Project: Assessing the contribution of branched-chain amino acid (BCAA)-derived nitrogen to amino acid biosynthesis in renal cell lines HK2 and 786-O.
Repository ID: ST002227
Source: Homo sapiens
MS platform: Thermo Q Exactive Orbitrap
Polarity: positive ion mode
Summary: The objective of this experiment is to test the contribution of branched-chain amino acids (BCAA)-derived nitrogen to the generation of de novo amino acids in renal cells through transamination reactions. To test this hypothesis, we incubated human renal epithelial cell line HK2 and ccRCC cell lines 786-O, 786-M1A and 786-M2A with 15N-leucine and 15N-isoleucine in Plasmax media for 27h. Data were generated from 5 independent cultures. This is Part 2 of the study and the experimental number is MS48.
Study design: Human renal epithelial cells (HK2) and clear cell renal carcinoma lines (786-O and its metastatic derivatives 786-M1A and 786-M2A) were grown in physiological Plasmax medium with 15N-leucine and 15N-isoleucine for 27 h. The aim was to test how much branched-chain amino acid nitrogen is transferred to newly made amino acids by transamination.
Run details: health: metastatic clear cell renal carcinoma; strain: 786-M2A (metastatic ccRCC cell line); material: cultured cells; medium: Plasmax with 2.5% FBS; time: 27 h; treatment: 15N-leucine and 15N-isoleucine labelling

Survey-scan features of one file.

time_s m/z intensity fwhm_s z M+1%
396 132.102 1.5e5 9 - -
396 284.098 1.5e5 14 - -
396 313.982 1.3e5 24 - -
396 196.864 1.2e5 12 - -
396 502.013 1.2e5 46 - -
397 198.010 4.6e5 55 - -
397 194.117 2.4e5 27 - -
397 213.093 2.1e5 40 - -
397 205.096 1.9e5 19 - -
397 280.164 1.8e5 22 - -
397 234.133 1.7e5 25 - -
397 146.081 1.2e5 16 - -
397 210.169 8.6e4 15 - -
397 127.139 8.5e4 15 - -
398 111.117 8.3e5 8 1 11
398 116.143 2.6e5 15 - -
398 212.127 1.4e5 15 - -
398 614.481 1.3e5 5 - -
398 202.180 1.3e5 15 - -
398 314.778 1.2e5 18 - -
398 225.123 9.6e4 11 - -
398 173.092 9.0e4 19 - -
398 261.089 9.0e4 18 - -
400 212.084 2.8e5 33 - -
400 253.179 1.7e5 24 - -
400 204.086 1.3e5 28 - -
400 257.149 9.3e4 14 - -
400 180.101 8.9e4 10 - -
400 136.105 8.6e4 12 - -
400 127.111 8.5e4 12 - -
401 193.133 1.7e5 23 - -
401 125.107 1.4e5 43 - -
401 388.226 1.1e5 13 - -
401 127.086 1.0e5 27 - -
401 439.381 9.4e4 9 - -
401 198.112 9.2e4 15 - -
402 343.004 2.6e5 41 - -
402 114.127 2.4e5 17 - -
402 212.062 1.4e5 15 - -
402 230.045 9.9e4 18 - -
402 212.108 9.7e4 9 - -
404 346.998 1.1e5 23 - -
404 611.182 1.0e5 29 - -
404 229.154 9.9e4 19 - -
404 212.124 9.3e4 20 - -
404 151.111 8.8e4 10 - -
405 215.094 1.6e5 25 - -
406 341.007 1.3e5 24 - -
406 165.113 1.1e5 44 - -
406 158.980 9.4e4 23 - -
406 235.153 8.8e4 22 - -
408 302.070 1.9e5 18 - -
408 200.007 1.6e5 44 - -
408 538.161 1.3e5 27 - -
408 166.143 9.1e4 11 - -
409 345.001 2.2e5 31 - -
409 180.086 1.0e5 17 - -
409 223.096 8.6e4 20 - -
410 504.011 2.1e5 33 - -
410 548.064 1.2e5 10 - -
410 189.123 9.4e4 11 - -
410 115.075 9.4e4 18 - -
411 341.043 1.2e5 18 - -
411 392.286 1.0e5 13 - -
411 443.056 9.3e4 14 - -
411 304.299 8.9e4 9 - -
411 288.004 8.5e4 13 - -
413 418.552 1.9e5 6 - -
413 471.556 1.5e5 9 - -
413 398.004 1.1e5 14 - -
414 472.554 1.9e5 5 - -
414 724.011 1.7e5 27 - -
414 654.070 1.6e5 24 - -
414 366.548 1.5e5 9 - -
414 610.053 1.2e5 13 - -
414 449.010 9.9e4 10 - -
414 449.046 9.7e4 23 - -
414 554.553 9.2e4 13 - -
414 114.055 9.1e4 22 - -
415 714.026 3.3e5 43 - -
415 720.052 2.6e5 34 - -
415 611.052 2.5e5 29 - -
415 452.043 2.1e5 34 - -
415 601.067 1.8e5 14 - -
415 344.227 8.9e4 18 - -
415 364.550 8.5e4 15 - -
416 102.091 7.9e5 13 1 6
416 79.451 2.7e5 22 - -
416 524.558 1.4e5 14 - -
416 525.557 9.9e4 11 - -
418 177.043 8.5e5 32 - -
418 718.019 7.0e5 42 - -
418 420.549 2.0e5 9 - -
418 540.445 1.4e5 11 - -
418 558.050 1.3e5 15 - -
418 79.671 1.3e5 28 - -
418 613.048 1.0e5 14 - -
419 658.064 8.3e5 33 - -
419 389.055 5.6e5 31 - -
419 603.064 4.9e5 31 - -
